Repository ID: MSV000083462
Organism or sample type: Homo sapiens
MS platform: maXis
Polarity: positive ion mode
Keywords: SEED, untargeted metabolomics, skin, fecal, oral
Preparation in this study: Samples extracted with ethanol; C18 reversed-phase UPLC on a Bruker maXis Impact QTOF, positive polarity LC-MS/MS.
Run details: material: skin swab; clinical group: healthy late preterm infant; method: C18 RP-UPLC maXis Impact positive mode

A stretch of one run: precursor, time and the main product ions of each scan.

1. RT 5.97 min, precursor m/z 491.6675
ions = {334.104: 100, 149.063: 50, 105.036: 28, 475.118: 28, 371.089: 12, 335.107: 12, 215.028: 9, 476.122: 8, 389.100: 8, 285.071: 8, 197.017: 6, 150.066: 6, 267.060: 5, 179.006: 3, 345.073: 3}

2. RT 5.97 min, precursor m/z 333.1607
ions = {149.063: 100, 105.036: 31, 150.066: 11, 215.028: 8, 197.016: 6, 179.006: 3}

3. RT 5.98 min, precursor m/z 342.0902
ions = {105.036: 100, 149.063: 66, 212.990: 20, 239.005: 20, 150.987: 18, 283.031: 16, 195.014: 10, 168.999: 10, 163.079: 9, 106.039: 8, 265.015: 7, 150.068: 7, 231.001: 6, 177.004: 6, 95.051: 5, 220.995: 5, 257.015: 3, 285.034: 3, 194.980: 3}

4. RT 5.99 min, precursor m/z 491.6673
ions = {334.104: 100, 149.063: 53, 105.036: 30, 475.119: 28, 335.107: 12, 371.089: 11, 215.027: 9, 389.100: 9, 285.071: 8, 476.121: 8, 267.060: 6, 197.017: 6, 150.067: 6, 179.006: 3, 345.073: 3}

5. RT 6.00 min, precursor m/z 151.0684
ions = {105.038: 100, 95.052: 30, 149.063: 18, 77.041: 18, 106.041: 17, 96.055: 4}

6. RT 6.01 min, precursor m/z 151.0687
ions = {105.038: 100, 95.052: 29, 77.042: 20, 149.063: 19, 106.042: 15, 96.055: 3}

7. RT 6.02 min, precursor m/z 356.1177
ions = {149.063: 100, 105.036: 45, 215.028: 15, 119.054: 8, 311.087: 8, 197.017: 8, 285.071: 7, 267.061: 6, 150.066: 5, 160.998: 4, 106.042: 4, 179.006: 4}

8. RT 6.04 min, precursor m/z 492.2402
ions = {334.105: 100, 149.063: 58, 105.036: 31, 475.120: 28, 371.090: 12, 215.027: 10, 335.108: 10, 285.072: 8, 389.102: 8, 476.122: 7, 197.017: 6, 267.061: 6, 150.067: 5, 179.006: 4, 345.074: 3}

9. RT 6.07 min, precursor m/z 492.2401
ions = {334.105: 100, 149.063: 53, 105.036: 30, 475.120: 27, 371.090: 12, 335.108: 10, 215.028: 10, 389.101: 8, 285.072: 8, 476.124: 7, 197.017: 6, 267.061: 6, 150.067: 5, 345.074: 3}

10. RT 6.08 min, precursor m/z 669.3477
ions = {373.237: 100, 391.247: 30, 353.088: 25, 374.238: 19, 669.349: 19, 355.224: 12, 371.221: 8, 334.106: 5, 354.094: 5, 392.255: 5, 337.115: 5, 338.117: 4, 353.206: 3, 355.090: 3}

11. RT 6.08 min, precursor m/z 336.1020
ions = {105.036: 100, 149.063: 96, 215.028: 75, 197.017: 50, 179.006: 26, 150.066: 18, 160.996: 13, 285.072: 10, 267.060: 9, 106.041: 8, 216.031: 7, 233.040: 5, 95.052: 5, 151.069: 4, 198.020: 4, 77.042: 3, 180.010: 3}

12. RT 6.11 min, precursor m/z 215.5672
ions = {197.017: 100, 105.038: 92, 179.006: 41, 160.993: 23, 95.052: 16, 105.014: 8, 117.003: 7, 77.042: 6, 106.040: 5}

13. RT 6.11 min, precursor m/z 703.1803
ions = {407.069: 100, 409.066: 31, 408.071: 19, 389.056: 14, 393.270: 6, 410.072: 6, 391.054: 6, 285.072: 5, 149.063: 4, 267.063: 3, 215.028: 3, 390.061: 3}

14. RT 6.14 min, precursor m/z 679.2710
ions = {365.146: 100, 337.114: 51, 366.150: 21, 338.117: 10, 383.184: 9, 367.151: 3}

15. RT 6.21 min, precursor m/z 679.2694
ions = {365.146: 100, 337.114: 51, 366.151: 26, 338.118: 12, 367.152: 3}

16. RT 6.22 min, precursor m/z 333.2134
ions = {149.063: 100, 105.037: 26, 150.065: 10, 215.027: 6, 106.041: 5}

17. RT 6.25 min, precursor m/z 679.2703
ions = {365.146: 100, 337.114: 53, 366.150: 27, 338.115: 10, 337.243: 5, 365.244: 4}

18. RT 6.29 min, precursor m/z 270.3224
ions = {270.323: 100, 158.195: 21, 105.036: 5, 156.177: 4, 95.088: 4}

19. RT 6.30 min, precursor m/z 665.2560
ions = {351.129: 100, 337.113: 77, 352.133: 22, 338.117: 12, 371.220: 3, 335.232: 3}

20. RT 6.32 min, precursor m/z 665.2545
ions = {351.130: 100, 337.114: 76, 352.133: 20, 338.118: 16, 353.138: 4, 371.222: 4}

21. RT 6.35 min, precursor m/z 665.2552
ions = {351.130: 100, 337.114: 77, 352.133: 20, 338.118: 15, 371.220: 6, 663.445: 6, 367.186: 3, 369.211: 3}

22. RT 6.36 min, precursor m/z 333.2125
ions = {149.063: 100, 105.036: 33, 331.194: 11, 150.068: 8, 333.212: 5, 215.032: 4, 106.039: 3}

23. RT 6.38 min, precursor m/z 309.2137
ions = {193.127: 100, 165.095: 22, 194.131: 15, 123.047: 11, 179.113: 10, 293.220: 4, 151.112: 3, 215.023: 3, 107.088: 3, 124.052: 3}

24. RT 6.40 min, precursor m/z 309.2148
ions = {165.095: 100, 193.128: 40, 166.097: 11, 179.111: 11, 194.132: 10, 151.118: 7, 263.208: 6, 105.036: 5, 123.047: 5, 245.199: 5, 135.086: 4, 125.100: 4, 291.201: 3, 149.062: 3, 165.135: 3, 179.149: 3}

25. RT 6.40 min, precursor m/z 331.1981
ions = {149.064: 100, 105.037: 21, 331.198: 13, 150.066: 8, 163.081: 8, 119.052: 8, 106.040: 4}

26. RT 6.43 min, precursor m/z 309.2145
ions = {165.095: 100, 193.129: 42, 179.110: 16, 166.100: 9, 194.133: 8, 263.209: 8, 105.044: 6, 151.114: 6, 149.062: 6, 145.108: 6, 123.048: 5, 105.074: 5, 245.197: 4}

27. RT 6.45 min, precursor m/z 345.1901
ions = {105.037: 100, 163.079: 78, 345.187: 16, 289.125: 10, 164.081: 10, 149.062: 9, 233.063: 7, 119.053: 6, 95.053: 5}

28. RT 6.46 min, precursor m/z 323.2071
ions = {137.003: 100, 155.015: 12, 138.983: 11, 156.995: 10, 197.018: 8, 138.006: 8, 215.030: 7, 149.064: 7, 109.010: 6, 98.989: 5, 151.116: 4, 265.179: 4}

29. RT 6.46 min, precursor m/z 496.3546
ions = {184.078: 100, 104.110: 20, 496.353: 16, 125.001: 6, 185.079: 4, 86.099: 4, 478.345: 4, 313.278: 3}

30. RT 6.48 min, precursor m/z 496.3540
ions = {184.077: 100, 496.353: 18, 104.111: 15, 125.003: 7, 185.081: 7, 313.282: 4, 478.343: 4, 86.099: 4}

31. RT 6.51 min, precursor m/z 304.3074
ions = {212.243: 100, 91.057: 80, 304.310: 76, 213.249: 7, 105.037: 6, 215.021: 5, 197.018: 5}

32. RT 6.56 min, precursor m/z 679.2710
ions = {337.114: 100, 365.146: 63, 338.118: 20, 366.150: 14}

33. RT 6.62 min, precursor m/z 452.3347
ions = {155.074: 100, 163.137: 63, 145.127: 54, 295.082: 37, 157.089: 34, 449.271: 32, 111.047: 30, 105.036: 30, 255.161: 29, 149.063: 25, 317.195: 23, 197.015: 18, 311.059: 17, 89.062: 17, 173.084: 17, 217.113: 16, 273.178: 16, 111.028: 15, 450.269: 14}

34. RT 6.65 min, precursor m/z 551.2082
ions = {149.064: 100, 150.067: 13, 105.037: 11, 193.090: 6}

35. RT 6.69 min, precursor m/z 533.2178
ions = {503.155: 100, 362.138: 96, 163.080: 96, 105.037: 94, 399.124: 58, 521.165: 37, 301.118: 36, 504.157: 28, 215.030: 16, 381.114: 15, 363.141: 13, 400.128: 13, 164.083: 11, 197.018: 10, 522.169: 10, 106.041: 9, 505.159: 8, 179.007: 6, 359.094: 5, 341.081: 5, 313.105: 4, 295.094: 4, 209.072: 4, 382.117: 4, 249.103: 4, 319.057: 3}

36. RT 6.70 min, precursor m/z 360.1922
ions = {163.080: 100, 105.037: 89, 215.029: 14, 164.084: 10, 197.018: 8, 106.040: 6, 179.006: 4}

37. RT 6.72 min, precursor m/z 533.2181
ions = {163.080: 100, 503.155: 92, 362.139: 90, 105.037: 85, 399.124: 60, 301.119: 34, 521.164: 32, 504.158: 28, 215.029: 17, 381.114: 15, 400.129: 14, 164.083: 12, 363.141: 11, 197.018: 10, 522.168: 10, 106.040: 7, 179.007: 6, 149.065: 5, 505.161: 5, 240.099: 5, 319.060: 4, 341.078: 4, 359.090: 4, 249.104: 4, 209.072: 4, 295.095: 4, 382.118: 3, 302.123: 3}

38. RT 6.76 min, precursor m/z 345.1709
ions = {163.080: 100, 105.037: 99, 164.083: 12, 106.040: 9}

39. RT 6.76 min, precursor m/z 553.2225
ions = {553.222: 100, 149.064: 56, 333.104: 15, 431.181: 12, 105.037: 6, 163.080: 6, 106.055: 5, 432.184: 4, 334.109: 4, 193.093: 3, 150.068: 3, 233.087: 2, 551.358: 2, 293.210: 2}

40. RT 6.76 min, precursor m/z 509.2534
ions = {362.139: 100, 163.081: 87, 503.154: 74, 105.037: 74, 399.123: 53, 301.120: 37, 504.158: 29, 215.029: 13, 400.129: 13, 381.115: 12, 319.061: 12, 197.018: 11, 261.085: 9, 363.143: 7, 164.083: 7, 505.164: 6, 209.071: 5, 249.103: 5, 179.007: 5, 359.086: 4, 106.039: 4, 382.111: 4, 295.094: 4}

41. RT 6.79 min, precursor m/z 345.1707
ions = {163.080: 100, 105.037: 98, 164.084: 12, 106.040: 8}

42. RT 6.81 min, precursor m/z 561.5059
ions = {561.505: 100, 419.402: 11, 543.497: 10, 307.272: 8, 405.384: 7, 449.378: 6, 321.287: 6, 559.399: 6, 463.397: 6, 293.257: 6, 544.494: 6, 133.089: 4, 109.105: 4, 95.090: 4, 223.178: 4, 391.371: 4, 135.121: 4, 445.380: 4, 121.069: 4, 433.417: 4, 315.243: 4, 165.169: 3, 163.080: 3, 195.145: 3, 151.154: 3, 279.242: 3, 477.406: 3, 435.357: 3}

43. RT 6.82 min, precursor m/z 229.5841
ions = {215.029: 100, 197.018: 68, 105.038: 52, 179.008: 34, 160.995: 14, 95.052: 10, 106.040: 5, 77.042: 4, 216.031: 4}

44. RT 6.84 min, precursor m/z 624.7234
ions = {622.049: 100, 623.052: 20, 624.719: 10, 540.023: 10, 478.004: 5, 558.035: 4, 622.713: 3}

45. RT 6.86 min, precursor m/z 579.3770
ions = {133.090: 100, 89.063: 55, 451.246: 52, 177.118: 49, 144.082: 47, 407.215: 47, 247.211: 40, 166.096: 40, 121.069: 39, 291.241: 33, 495.275: 30, 365.148: 27, 366.148: 27, 577.348: 21, 242.290: 20, 248.218: 20, 165.092: 19, 363.189: 18, 147.082: 18}

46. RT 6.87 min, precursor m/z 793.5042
ions = {793.500: 100, 133.090: 10, 177.117: 6, 791.007: 6, 790.488: 5, 291.241: 5, 247.212: 5, 791.505: 4, 89.063: 4, 166.096: 4, 144.081: 3, 451.248: 2, 124.084: 2, 188.109: 2, 407.215: 2, 495.276: 2, 121.068: 2, 365.145: 2, 155.104: 2, 147.086: 2, 221.146: 1, 131.075: 1, 165.093: 1, 292.246: 1, 210.126: 1, 175.101: 1, 452.248: 1, 248.218: 1}

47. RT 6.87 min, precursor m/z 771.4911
ions = {771.487: 100, 133.090: 11, 768.987: 7, 247.213: 7, 291.241: 6, 768.478: 6, 177.117: 5, 89.063: 4, 769.489: 4, 144.082: 3, 166.096: 3, 407.218: 3, 427.117: 3, 121.070: 2, 495.275: 2, 451.245: 2, 102.071: 2, 221.145: 2, 188.110: 2, 124.084: 2, 155.104: 1, 363.190: 1, 365.148: 1, 147.087: 1, 165.095: 1, 248.217: 1, 445.134: 1, 175.104: 1}

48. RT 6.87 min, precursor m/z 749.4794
ions = {749.472: 100, 133.090: 10, 746.464: 7, 291.240: 6, 746.965: 5, 247.212: 5, 177.118: 5, 89.063: 4, 747.466: 4, 144.082: 3, 451.245: 3, 495.272: 2, 124.084: 2, 121.068: 2, 166.096: 2, 165.095: 2, 407.216: 2, 188.111: 2, 221.144: 1, 363.189: 1, 248.218: 1, 155.102: 1, 87.047: 1, 210.124: 1, 365.149: 1, 102.071: 1, 707.312: 1, 147.085: 1}

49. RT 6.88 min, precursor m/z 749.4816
ions = {749.475: 100, 133.090: 9, 247.214: 7, 746.465: 7, 746.970: 5, 291.242: 5, 177.119: 5, 89.063: 4, 747.478: 3, 144.081: 3, 121.068: 3, 451.248: 2, 166.096: 2, 407.219: 2, 165.095: 2, 210.127: 2, 146.099: 1, 221.145: 1, 495.272: 1, 124.085: 1, 188.110: 1, 248.219: 1, 147.086: 1, 707.320: 1, 155.103: 1, 102.071: 1, 232.136: 1, 134.095: 1}

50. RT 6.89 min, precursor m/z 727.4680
ions = {727.461: 100, 133.090: 9, 724.453: 6, 724.955: 6, 247.214: 6, 177.119: 5, 291.242: 4, 144.083: 3, 166.097: 3, 121.068: 3, 451.245: 3, 725.461: 3, 89.063: 3, 495.275: 2, 407.220: 2, 147.086: 2, 165.097: 2, 124.085: 2, 188.109: 1, 102.071: 1, 248.218: 1, 366.156: 1, 155.105: 1, 365.148: 1, 146.100: 1, 725.950: 1, 210.125: 1, 221.145: 1}

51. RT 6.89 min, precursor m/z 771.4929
ions = {771.489: 100, 133.090: 8, 768.984: 6, 768.479: 6, 247.214: 6, 291.242: 5, 177.118: 5, 144.082: 4, 769.496: 4, 166.096: 3, 407.220: 2, 89.063: 2, 451.247: 2, 188.109: 2, 427.123: 2, 121.069: 2, 155.105: 2, 147.086: 2, 124.085: 1, 495.271: 1, 445.135: 1, 248.218: 1, 221.144: 1, 292.246: 1, 210.125: 1, 165.096: 1, 146.099: 1, 363.191: 1}
